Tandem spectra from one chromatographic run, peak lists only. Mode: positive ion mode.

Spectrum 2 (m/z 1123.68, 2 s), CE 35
1065.62 <10000>
1105.65 <2434>
994.58 <775>
1037.61 <365>
1095.63 <354>
1066.62 <349>
863.56 <246>

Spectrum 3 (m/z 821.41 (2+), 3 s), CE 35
812.72 <10000>
668.51 <6470>
804.56 <6128>
682.24 <5435>
682.98 <4922>
1226.55 <4714>
813.51 <4165>
1246.57 <3909>
1169.40 <3813>
1133.53 <3230>

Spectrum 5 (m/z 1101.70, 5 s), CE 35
665.34 <10000>
647.32 <2737>
1083.76 <2024>
485.34 <1652>
1043.36 <1368>
607.44 <1031>
486.26 <630>
970.42 <591>
892.42 <578>
891.47 <549>

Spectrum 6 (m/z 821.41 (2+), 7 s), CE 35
812.64 <10000>
682.45 <9893>
668.45 <6865>
804.63 <6289>
1226.56 <5332>
1169.51 <4211>
733.60 <3276>
739.48 <3174>
1227.51 <3088>
691.14 <3032>

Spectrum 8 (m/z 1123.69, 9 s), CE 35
1065.63 <10000>
1105.64 <2489>
994.60 <656>
1037.61 <418>
1095.68 <378>
1066.69 <351>
863.43 <252>

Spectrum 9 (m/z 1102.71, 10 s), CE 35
666.38 <10000>
665.33 <5854>
1084.63 <3896>
1044.43 <3728>
648.35 <3438>
647.31 <2117>
486.30 <2026>
892.37 <1617>
485.24 <1591>
607.45 <1097>

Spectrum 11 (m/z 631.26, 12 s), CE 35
599.25 <10000>
567.28 <663>
365.29 <623>
387.23 <516>
335.08 <355>
419.14 <349>

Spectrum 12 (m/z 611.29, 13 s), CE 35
450.23 <10000>
449.24 <8428>
399.26 <6836>
398.26 <5273>
397.24 <3701>
448.28 <3572>
579.30 <3340>
195.18 <1494>
438.27 <1437>
436.35 <1255>

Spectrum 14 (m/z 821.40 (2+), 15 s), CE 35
812.75 <10000>
804.20 <6426>
668.52 <6411>
1226.53 <5405>
1169.55 <5381>
682.33 <5244>
1133.50 <4944>
739.01 <4778>
1246.59 <4355>
677.05 <4219>

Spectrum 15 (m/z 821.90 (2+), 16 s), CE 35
812.81 <10000>
682.52 <7432>
804.65 <5513>
1246.60 <4348>
739.08 <4229>
1169.44 <3909>
1227.53 <3613>
1226.55 <3508>
668.39 <3413>
1133.64 <3279>

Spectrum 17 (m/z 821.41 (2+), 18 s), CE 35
812.80 <10000>
682.49 <9038>
668.49 <6958>
804.25 <5181>
1226.59 <4856>
1246.56 <4294>
1169.48 <3840>
1133.48 <3718>
799.07 <3130>
738.76 <2859>

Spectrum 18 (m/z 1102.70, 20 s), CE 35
665.28 <10000>
666.36 <9097>
1084.56 <5405>
486.33 <3035>
1044.50 <3035>
647.43 <2456>
648.39 <2260>
485.42 <1038>
892.27 <952>
835.37 <773>

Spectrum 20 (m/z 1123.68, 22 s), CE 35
1065.62 <10000>
1105.67 <2351>
994.57 <746>
1037.68 <389>
1095.73 <378>
1066.73 <341>
863.40 <267>

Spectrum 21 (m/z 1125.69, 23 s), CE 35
1067.64 <10000>
1066.66 <6548>
1107.64 <2808>
1106.63 <1305>
996.51 <602>
1065.75 <573>
995.58 <515>
1038.55 <331>
1039.66 <305>
1097.72 <252>

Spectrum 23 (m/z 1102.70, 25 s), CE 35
666.29 <10000>
665.35 <6182>
1084.62 <3838>
648.30 <2162>
1044.54 <1697>
485.32 <1401>
647.24 <1224>
607.24 <978>
486.19 <952>
608.26 <921>

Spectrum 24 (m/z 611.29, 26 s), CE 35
449.33 <10000>
450.24 <8657>
399.30 <6401>
398.31 <6182>
397.32 <3752>
448.26 <2671>
579.28 <2408>
366.31 <1650>
367.32 <1342>
578.40 <1223>

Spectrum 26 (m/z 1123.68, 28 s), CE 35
1065.60 <10000>
1105.68 <2335>
994.63 <807>
1037.59 <359>
1095.72 <334>
1066.74 <316>
863.47 <240>

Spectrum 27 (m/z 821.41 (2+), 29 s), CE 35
812.75 <10000>
804.29 <8228>
668.50 <7212>
739.02 <6313>
682.17 <5977>
1246.56 <5620>
1226.49 <5186>
682.81 <3958>
1169.43 <3760>
1133.52 <3523>

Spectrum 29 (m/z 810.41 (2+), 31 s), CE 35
736.50 <10000>
679.78 <2896>
1164.53 <1713>
680.46 <1520>
722.60 <1361>
787.94 <1309>
665.91 <974>
1221.56 <879>
1065.50 <772>
1165.54 <678>

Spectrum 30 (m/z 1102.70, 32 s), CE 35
666.29 <10000>
665.25 <8115>
1084.59 <5811>
648.40 <3467>
486.36 <2494>
1044.29 <2422>
647.40 <2035>
892.33 <1587>
893.30 <1285>
485.39 <1213>

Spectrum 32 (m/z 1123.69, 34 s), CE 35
1065.64 <10000>
1105.67 <2527>
994.59 <669>
1066.69 <399>
1037.60 <338>
1095.65 <327>
863.53 <235>

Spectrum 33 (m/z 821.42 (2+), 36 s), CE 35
682.53 <10000>
668.46 <7720>
813.15 <7241>
739.00 <6089>
804.60 <5894>
1226.48 <5508>
733.75 <5244>
1133.51 <5161>
1246.54 <5088>
812.33 <4065>

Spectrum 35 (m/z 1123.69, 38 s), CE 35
1065.59 <10000>
1105.63 <2524>
994.62 <751>
1037.67 <463>
1066.70 <353>
1095.65 <350>
863.59 <214>
898.62 <210>

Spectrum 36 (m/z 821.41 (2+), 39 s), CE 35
812.72 <10000>
668.58 <7266>
682.43 <6938>
804.61 <4717>
739.18 <4248>
1226.50 <3264>
1246.57 <3096>
813.55 <3044>
1227.52 <2776>
478.22 <2744>

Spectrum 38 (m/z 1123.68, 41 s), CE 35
1065.62 <10000>
1105.65 <2419>
994.65 <703>
1037.64 <425>
1066.65 <376>
1095.63 <346>
863.45 <251>

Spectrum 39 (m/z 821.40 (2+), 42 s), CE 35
812.69 <10000>
668.58 <7505>
804.13 <6729>
682.34 <6328>
738.99 <5991>
1226.48 <5864>
1246.68 <4739>
1133.49 <4497>
1169.45 <3472>
690.98 <3350>

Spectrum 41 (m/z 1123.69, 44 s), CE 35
1065.64 <10000>
1105.66 <2458>
994.56 <826>
1037.64 <376>
1095.64 <368>
1066.70 <338>
863.48 <275>

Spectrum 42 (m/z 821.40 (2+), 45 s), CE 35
804.29 <10000>
682.35 <7520>
813.13 <7451>
812.47 <7402>
668.49 <7241>
1226.54 <6885>
1169.50 <6064>
1246.60 <5850>
738.89 <5366>
799.16 <4814>

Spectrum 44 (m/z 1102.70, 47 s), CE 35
666.38 <10000>
665.31 <8442>
1044.45 <4087>
1084.58 <3774>
648.34 <3499>
486.30 <2434>
647.17 <2384>
485.24 <2081>
892.54 <1168>
893.49 <1060>

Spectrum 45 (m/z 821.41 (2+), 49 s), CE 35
682.53 <10000>
813.06 <8296>
668.49 <7178>
1226.50 <6440>
804.54 <6426>
739.01 <5527>
1169.53 <5205>
1246.63 <4607>
812.46 <4167>
1133.56 <3276>

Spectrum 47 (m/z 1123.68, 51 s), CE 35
1065.62 <10000>
1105.68 <2515>
994.60 <756>
1037.59 <472>
1066.51 <381>
1095.67 <325>
863.50 <264>

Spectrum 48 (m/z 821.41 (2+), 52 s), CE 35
682.48 <10000>
813.13 <9932>
668.60 <6460>
1226.50 <5586>
804.25 <5576>
739.03 <4656>
1169.52 <4573>
805.11 <4116>
1246.61 <4070>
812.37 <4009>

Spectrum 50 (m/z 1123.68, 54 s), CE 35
1065.63 <10000>
1105.65 <2308>
994.57 <710>
1066.62 <447>
1037.60 <378>
1095.68 <330>
863.49 <275>
898.59 <208>

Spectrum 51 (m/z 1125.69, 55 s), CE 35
1067.67 <10000>
1066.67 <5103>
1107.65 <2825>
1106.61 <1047>
996.57 <836>
1065.92 <622>
995.51 <469>
1097.71 <403>
1039.72 <363>

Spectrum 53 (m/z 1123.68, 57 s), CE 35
1065.63 <10000>
1105.65 <2325>
994.60 <748>
1066.64 <410>
1095.67 <366>
1037.63 <341>
863.43 <281>

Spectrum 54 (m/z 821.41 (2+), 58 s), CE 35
813.26 <10000>
682.57 <8018>
739.04 <5732>
668.57 <5200>
812.43 <4021>
804.22 <3862>
1226.55 <3538>
733.78 <3303>
1169.50 <3230>
1227.60 <2644>

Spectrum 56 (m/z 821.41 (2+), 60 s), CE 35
812.75 <10000>
682.48 <7969>
804.19 <6694>
668.56 <5469>
1226.46 <5146>
1133.55 <3723>
690.93 <3347>
799.17 <3254>
1246.63 <3223>
1169.50 <3086>

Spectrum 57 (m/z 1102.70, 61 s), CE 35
666.28 <10000>
665.35 <5229>
1084.58 <4590>
648.49 <2383>
1044.46 <2382>
486.27 <2118>
647.40 <1782>
485.37 <1646>
608.22 <880>
971.27 <876>

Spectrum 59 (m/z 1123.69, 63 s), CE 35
1065.63 <10000>
1105.66 <2524>
994.59 <684>
1037.61 <407>
1095.60 <321>
1066.60 <268>
863.49 <256>

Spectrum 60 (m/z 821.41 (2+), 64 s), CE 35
812.64 <10000>
682.52 <9624>
804.21 <7021>
668.56 <6021>
739.12 <5322>
1226.46 <4719>
1169.48 <3933>
1246.61 <3621>
676.98 <3586>
1133.58 <3413>

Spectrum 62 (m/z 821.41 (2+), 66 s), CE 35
813.04 <10000>
682.56 <9219>
668.51 <7495>
804.28 <7144>
1226.63 <5049>
1246.62 <4919>
1169.51 <4751>
677.06 <3777>
1133.47 <3706>
812.39 <3518>

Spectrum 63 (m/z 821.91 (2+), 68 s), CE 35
812.73 <10000>
804.50 <6250>
682.30 <4622>
683.01 <4280>
1226.49 <4014>
668.34 <3599>
1169.51 <3240>
1246.57 <3225>
799.15 <2803>
669.08 <2686>

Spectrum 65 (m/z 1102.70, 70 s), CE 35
666.42 <10000>
665.33 <8579>
1084.56 <6367>
648.24 <4155>
1044.40 <3879>
485.15 <2646>
647.22 <2068>
892.21 <1595>
893.41 <1552>
486.31 <1418>

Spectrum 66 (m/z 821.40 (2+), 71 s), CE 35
812.74 <10000>
682.44 <8555>
668.54 <6328>
1226.49 <5322>
1169.47 <4316>
739.06 <4216>
804.18 <4021>
1246.68 <3628>
1133.51 <3423>
799.17 <3257>

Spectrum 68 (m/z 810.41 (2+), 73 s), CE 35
736.49 <10000>
679.98 <5425>
1164.56 <2065>
788.08 <1813>
666.03 <1683>
722.55 <1310>
1065.49 <914>
1221.58 <914>
793.49 <685>
1165.55 <663>

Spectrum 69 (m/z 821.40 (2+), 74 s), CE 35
812.71 <10000>
682.51 <8867>
804.28 <5674>
738.99 <5205>
1226.45 <4614>
1246.55 <4158>
733.67 <4097>
1169.54 <3887>
668.27 <3442>
1133.56 <3381>

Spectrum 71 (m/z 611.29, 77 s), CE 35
450.24 <10000>
449.22 <9707>
399.32 <6558>
398.26 <6475>
397.22 <4124>
448.22 <2837>
579.34 <2330>
194.97 <1799>
437.22 <1721>
438.26 <1273>

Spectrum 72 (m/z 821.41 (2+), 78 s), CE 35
812.70 <10000>
682.44 <7949>
1226.55 <4841>
1169.58 <4683>
804.56 <4536>
668.39 <4143>
1246.61 <3931>
724.99 <3457>
733.69 <3418>
1133.52 <3386>

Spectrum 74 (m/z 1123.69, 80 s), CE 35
1065.61 <10000>
1105.64 <2317>
994.60 <767>
1037.65 <446>
1066.70 <428>
1095.63 <327>
863.45 <234>
898.62 <216>

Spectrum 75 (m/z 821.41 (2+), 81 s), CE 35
812.72 <10000>
804.43 <7300>
668.50 <5791>
1226.51 <5039>
738.91 <4399>
682.32 <4397>
1246.51 <4209>
1169.53 <4048>
1133.57 <3845>
725.17 <2954>

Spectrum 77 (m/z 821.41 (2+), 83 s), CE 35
812.75 <10000>
682.55 <6094>
739.09 <4363>
668.55 <3916>
804.15 <3328>
1226.53 <3281>
1169.48 <3132>
1246.61 <3042>
813.45 <2878>
1133.56 <2776>

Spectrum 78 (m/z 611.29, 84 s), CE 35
450.30 <10000>
449.25 <7944>
398.31 <7383>
399.35 <6851>
397.18 <3191>
448.30 <3171>
578.87 <2632>
579.51 <2479>
195.13 <1798>
438.28 <1652>

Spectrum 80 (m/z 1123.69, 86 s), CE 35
1065.60 <10000>
1105.65 <2452>
994.61 <763>
1066.71 <424>
1037.61 <416>
1095.66 <329>
863.52 <226>

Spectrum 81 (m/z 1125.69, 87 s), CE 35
1067.66 <10000>
1066.71 <6392>
1107.70 <2612>
1106.68 <1633>
1066.05 <1332>
996.57 <663>
995.55 <519>
1097.66 <420>
1039.61 <352>
1096.66 <269>

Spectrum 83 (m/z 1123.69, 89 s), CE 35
1065.64 <10000>
1105.65 <2529>
994.53 <764>
1037.63 <404>
1095.64 <341>
1066.71 <333>
863.48 <205>

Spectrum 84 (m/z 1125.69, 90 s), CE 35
1067.63 <10000>
1066.58 <4680>
1107.66 <2401>
1106.73 <1066>
996.62 <644>
995.63 <459>
1097.76 <415>
1039.62 <312>
1038.95 <216>

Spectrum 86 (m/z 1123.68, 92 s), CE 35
1065.64 <10000>
1105.67 <2219>
994.58 <733>
1037.66 <359>
1066.59 <359>
1095.69 <349>
863.45 <249>

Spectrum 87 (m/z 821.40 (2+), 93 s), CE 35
812.67 <10000>
804.25 <6909>
668.51 <6470>
1226.35 <5537>
738.97 <5063>
682.31 <4617>
1169.52 <4150>
799.20 <3918>
1133.52 <3706>
1246.56 <3662>

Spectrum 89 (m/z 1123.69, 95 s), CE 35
1065.59 <10000>
1105.63 <2498>
994.58 <779>
1066.64 <444>
1037.66 <377>
1095.67 <301>
863.49 <204>

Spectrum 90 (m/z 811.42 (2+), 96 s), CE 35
736.75 <10000>
680.26 <5615>
737.49 <3130>
788.44 <2396>
1165.52 <1897>
723.01 <1372>
666.21 <1315>
681.00 <1125>
1164.57 <1003>
794.10 <862>

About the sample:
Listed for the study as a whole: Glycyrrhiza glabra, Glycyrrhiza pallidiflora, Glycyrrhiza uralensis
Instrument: LTQ-FT (Thermo Fisher Scientific)
Run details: organism: Glycyrrhiza uralensis; isolate: KDRI2022_SE34_GU0001; tissue: leaf
Data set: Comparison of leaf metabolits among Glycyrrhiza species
